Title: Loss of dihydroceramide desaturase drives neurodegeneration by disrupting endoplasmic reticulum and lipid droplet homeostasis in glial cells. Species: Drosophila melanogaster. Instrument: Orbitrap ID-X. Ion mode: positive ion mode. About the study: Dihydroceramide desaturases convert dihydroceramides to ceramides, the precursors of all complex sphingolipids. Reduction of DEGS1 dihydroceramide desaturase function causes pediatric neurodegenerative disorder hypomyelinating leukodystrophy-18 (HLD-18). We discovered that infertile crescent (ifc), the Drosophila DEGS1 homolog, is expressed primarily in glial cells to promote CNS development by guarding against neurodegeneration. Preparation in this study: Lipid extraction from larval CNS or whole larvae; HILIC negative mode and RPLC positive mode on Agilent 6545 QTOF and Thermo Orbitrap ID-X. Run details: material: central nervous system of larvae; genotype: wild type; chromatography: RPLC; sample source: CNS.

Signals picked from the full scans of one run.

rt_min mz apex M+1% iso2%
3.14 540.411 8.4e4 36 -
3.14 889.549 7.5e4 62 16
3.15 572.437 1.2e5 - -
3.15 442.801 1.0e5 50 -
3.15 452.277 5.1e4 - -
3.15 518.369 7.1e4 27 -
3.15 611.319 5.7e4 37 -
3.16 595.345 8.6e4 38 -
3.17 840.614 4.2e4 - -
3.18 567.293 7.5e4 35 -
3.19 867.579 4.6e4 - -
3.20 861.497 2.4e5 48 14
3.20 198.953 1.0e5 - -
3.20 529.414 4.6e4 - -
3.20 551.319 2.3e5 28 4
3.20 845.523 1.7e5 49 14
3.20 494.324 1.7e5 26 -
3.20 305.168 9.1e4 - -
3.20 474.343 6.0e4 46 -
3.20 429.301 4.9e4 44 -
3.20 502.374 4.5e4 - -
3.22 946.772 2.7e5 - -
3.22 924.791 2.6e5 - -
3.22 902.809 2.6e5 - -
3.22 616.827 2.4e5 - -
3.22 566.846 2.4e5 - -
3.22 588.828 2.3e5 - -
3.22 764.793 1.5e5 - -
3.22 968.754 1.4e5 - -
3.22 880.827 1.4e5 - -
3.22 792.791 1.3e5 - -
3.22 603.793 1.3e5 - -
3.22 397.993 1.2e5 - -
3.22 771.903 1.2e5 - -
3.22 610.810 1.1e5 - -
3.22 786.775 9.8e4 - -
3.22 962.739 9.7e4 - -
3.22 1144.718 9.4e4 - -
3.22 427.829 8.1e4 - -
3.22 779.756 8.0e4 - -
3.22 1138.704 8.0e4 - -
3.22 625.774 7.9e4 - -
3.22 1123.830 7.6e4 - -
3.22 222.029 7.3e4 - -
3.22 969.848 7.1e4 - -
3.22 814.773 6.9e4 - -
3.22 1145.812 6.9e4 - -
3.22 808.757 6.8e4 - -
3.22 1056.791 6.5e4 - -
3.22 465.904 6.5e4 - -
3.22 757.775 6.4e4 - -
3.22 408.893 6.3e4 - -
3.22 573.957 6.1e4 - -
3.22 940.758 6.1e4 - -
3.22 984.722 5.9e4 - -
3.22 1342.662 5.9e4 - -
3.22 694.780 5.7e4 - -
3.22 1160.685 5.6e4 - -
3.22 1452.681 5.6e4 - -
3.22 423.857 5.4e4 - -
3.22 1320.681 5.4e4 - -
3.22 277.927 5.3e4 - -
3.22 1166.699 5.1e4 - -
3.22 1254.736 5.0e4 - -
3.22 203.081 4.9e4 - -
3.22 431.909 4.8e4 - -
3.22 801.738 4.4e4 - -
3.22 1496.646 4.3e4 - -
3.22 428.837 4.2e4 - -
3.23 572.416 4.9e4 - -
3.24 823.552 9.3e4 - -
3.25 484.384 2.4e5 29 -
3.25 440.358 2.3e5 29 -
3.25 459.315 2.1e5 19 -
3.25 528.411 1.9e5 - -
3.25 662.447 1.8e5 - -
3.25 779.526 1.6e5 - -
3.25 866.620 1.5e5 45 -
3.25 752.548 1.5e5 - -
3.25 468.390 1.3e5 24 -
3.25 528.390 1.1e5 33 -
3.25 775.448 8.4e4 - -
3.25 523.267 8.3e4 24 -
3.25 823.597 7.6e4 - -
3.25 512.416 7.5e4 53 -
3.25 514.374 7.1e4 - -
3.25 852.604 5.5e4 57 -
3.25 766.530 5.2e4 - -
3.25 558.400 5.2e4 - -
3.25 199.135 5.0e4 - -
3.25 199.138 4.0e4 - -
3.27 198.953 5.9e4 - -
3.27 822.594 1.4e5 - -
3.27 753.553 7.0e4 - -
3.27 808.578 6.9e4 64 -
3.29 638.809 1.3e5 - -
3.29 1298.701 1.1e5 - -
3.29 1276.718 1.0e5 - -
3.29 969.848 8.0e4 - -
3.29 1116.720 6.8e4 - -
3.29 430.875 6.3e4 - -
3.29 556.442 4.7e4 - -
3.29 750.832 4.7e4 - -
3.29 456.828 4.6e4 - -
3.29 1101.848 4.0e4 - -
3.31 419.241 1.1e5 20 -
3.31 1078.772 1.9e5 - -
3.31 1100.753 1.9e5 - -
3.31 1122.736 1.5e5 - -
3.31 947.866 1.3e5 - -
3.31 484.363 1.1e5 34 -
3.31 380.337 8.2e4 - -
3.31 440.337 7.4e4 - -
3.31 426.321 7.0e4 - -
3.31 1474.665 6.5e4 - -
3.31 204.089 6.2e4 - -
3.31 1116.721 6.0e4 - -
3.31 224.906 5.8e4 - -
3.31 273.955 5.8e4 - -
3.31 990.737 5.6e4 - -
3.31 470.348 5.5e4 - -
3.31 728.849 5.2e4 - -
3.31 574.867 5.2e4 - -
3.31 448.291 5.1e4 - -
3.31 617.467 5.0e4 - -
3.31 414.321 4.9e4 - -
3.31 498.379 4.9e4 20 -
3.31 283.175 4.1e4 - -
3.32 424.363 9.9e4 37 -
3.32 375.214 6.4e4 - -
3.32 778.568 3.3e5 38 -
3.32 332.331 3.2e5 29 -
3.32 735.500 2.8e5 - -
3.32 764.552 1.8e5 29 -
3.32 370.259 1.5e5 14 -
3.32 709.522 1.2e5 - -
3.32 792.583 1.1e5 22 -
3.32 520.340 7.8e4 52 -
3.32 722.505 6.5e4 43 -
3.32 691.462 5.9e4 - -
3.32 600.468 4.6e4 - -
3.32 750.830 4.4e4 - -
3.32 541.730 4.2e4 - -
3.32 379.306 4.1e4 - -
3.35 708.526 2.2e5 - -
3.35 396.332 1.5e5 27 -
3.35 452.277 1.4e5 23 -
3.35 351.243 1.3e5 - -
3.35 210.134 1.0e5 - -
3.35 687.397 9.3e4 - -
3.35 267.172 7.4e4 - -
3.35 648.441 5.2e4 - -
3.35 556.405 4.5e4 - -
3.35 572.852 4.3e4 - -
3.35 422.384 4.2e4 - -
3.36 198.953 7.4e4 - -
3.36 632.792 5.2e4 - -
3.37 734.541 2.7e5 - -
3.37 665.500 1.3e5 - -
3.37 749.561 4.3e4 - -
3.39 691.474 2.0e5 - -
3.39 720.526 1.4e5 40 13
3.39 647.436 1.2e5 - -
3.39 735.545 1.1e5 - -
3.39 665.494 9.3e4 - -
3.39 748.557 7.6e4 - -
3.39 678.478 5.2e4 39 -
3.42 676.499 2.5e5 - -
3.42 581.811 2.2e5 - -
3.42 634.452 1.8e5 - -
3.42 704.531 1.4e5 - -
3.42 664.420 1.3e5 - -
3.42 610.810 1.2e5 - -
3.42 384.347 1.1e5 - -
3.42 705.533 1.1e5 - -
3.42 940.758 1.0e5 - -
3.42 638.809 1.0e5 - -
3.42 424.342 9.7e4 - -
3.42 412.873 9.5e4 - -
3.42 222.029 8.9e4 - -
3.42 588.838 7.6e4 - -
3.42 644.367 7.6e4 - -
3.42 664.410 7.1e4 - -
3.42 704.515 6.8e4 - -
3.42 446.874 6.6e4 - -
3.42 715.526 6.4e4 - -
3.42 202.925 5.7e4 - -
3.42 425.346 5.5e4 - -
3.42 304.888 5.5e4 - -
3.42 1342.667 5.4e4 - -
3.42 236.909 4.9e4 - -
3.42 242.096 4.2e4 - -
3.42 239.149 4.1e4 - -
3.44 691.518 1.7e5 - -
3.44 621.410 1.4e5 - -
3.44 643.364 1.2e5 - -
3.44 677.503 6.8e4 - -
3.44 635.457 4.1e4 - -
3.46 810.686 4.8e4 - -
3.48 704.863 3.3e5 - -
